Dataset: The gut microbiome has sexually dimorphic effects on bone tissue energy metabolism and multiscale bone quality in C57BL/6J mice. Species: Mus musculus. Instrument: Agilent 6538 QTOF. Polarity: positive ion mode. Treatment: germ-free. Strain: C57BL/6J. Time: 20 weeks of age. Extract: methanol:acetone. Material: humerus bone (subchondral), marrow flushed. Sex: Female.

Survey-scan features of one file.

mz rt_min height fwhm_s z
150.123 0.18 2.2e4 41 -
294.932 0.18 1.9e4 39 -
138.097 0.21 1.4e4 12 -
217.097 0.21 7.2e3 26 -
136.110 0.25 4.7e4 41 -
102.127 0.27 2.1e5 33 -
226.948 0.27 3.9e4 30 1
362.924 0.27 9.4e3 30 -
184.977 0.27 8.6e3 31 -
498.891 0.27 7.1e3 35 -
212.140 0.30 8.3e3 35 -
134.093 0.30 7.3e3 41 -
132.984 0.32 8.6e3 39 -
135.001 0.34 1.0e4 39 -
137.110 0.34 9.6e3 40 -
566.880 0.34 6.5e3 38 -
148.110 0.37 9.6e3 41 -
138.101 0.41 1.1e4 25 -
217.103 0.46 7.1e3 22 -
214.136 0.48 9.6e3 39 -
118.120 0.48 6.8e3 40 -
162.992 0.52 9.8e3 31 -
261.128 0.57 9.7e3 33 -
295.087 0.68 6.5e3 39 -
460.262 0.98 1.3e6 5 -
604.438 0.98 9.7e5 4 1
560.407 0.98 9.5e5 4 1
516.380 0.98 5.5e5 4 1
472.353 0.98 3.1e5 4 1
625.385 1.00 2.9e6 5 1
537.333 1.00 1.9e6 5 1
493.306 1.00 1.2e6 5 1
851.391 1.00 1.0e6 7 1
415.208 1.00 9.6e5 5 1
620.428 1.00 8.8e5 5 1
582.361 1.00 7.5e5 5 1
648.459 1.00 6.8e5 5 1
576.401 1.00 5.8e5 5 1
449.279 1.00 4.0e5 5 1
532.379 1.00 3.3e5 5 1
119.082 1.00 2.3e5 5 -
641.358 1.00 1.6e5 7 1
103.952 1.00 1.5e5 5 -
639.395 1.00 1.4e5 5 -
683.421 1.00 1.4e5 7 -
405.255 1.00 1.4e5 5 -
488.352 1.00 1.2e5 5 -
595.374 1.00 1.1e5 5 -
597.336 1.00 1.0e5 7 -
105.951 1.00 7.7e4 4 -
553.308 1.00 6.0e4 7 -
281.133 1.00 5.4e4 5 -
372.238 1.00 5.2e4 5 -
324.241 1.00 4.2e4 7 -
669.410 1.02 2.1e6 7 1
437.190 1.02 1.8e6 15 1
245.133 1.02 1.4e6 7 1
713.437 1.02 9.1e5 10 1
664.453 1.02 8.2e5 5 1
289.155 1.02 7.5e5 8 1
757.458 1.02 4.7e5 7 1
685.386 1.02 1.8e5 7 1
136.110 1.02 1.5e5 10 -
727.449 1.02 9.3e4 8 -
100.109 1.02 6.9e4 10 -
771.478 1.02 5.5e4 12 -
124.086 1.05 6.5e5 7 1
122.095 1.05 4.8e5 10 -
438.187 1.05 3.3e5 18 1
722.495 1.05 4.4e4 5 -
708.485 1.07 4.5e5 7 1
488.290 1.07 1.8e5 16 1
505.172 1.07 2.9e4 11 -
102.127 1.09 3.8e5 16 1
737.510 1.09 2.1e5 10 -
729.410 1.09 2.0e5 8 1
453.164 1.09 1.3e5 31 1
267.175 1.09 2.5e4 8 -
312.230 1.11 1.3e5 14 -
231.117 1.11 3.6e4 11 -
794.551 1.16 4.0e4 8 -
766.521 1.16 2.6e4 10 -
752.509 1.18 2.6e5 10 1
773.431 1.18 1.0e5 8 1
562.417 1.18 3.2e4 10 -
108.077 1.18 1.9e4 33 -
574.424 1.18 1.8e4 8 -
780.536 1.21 4.8e5 10 1
581.354 1.21 1.6e5 12 -
462.272 1.21 3.6e4 16 -
135.077 1.21 2.1e4 12 -
461.263 1.23 2.0e5 18 -
460.352 1.23 3.0e4 14 -
618.446 1.25 3.7e4 11 -
243.117 1.25 3.4e4 18 -
578.406 1.25 1.9e4 7 -
604.438 1.27 9.0e5 11 1
174.143 1.27 5.1e4 18 -
192.155 1.30 1.1e5 18 -
356.256 1.30 9.1e4 18 1
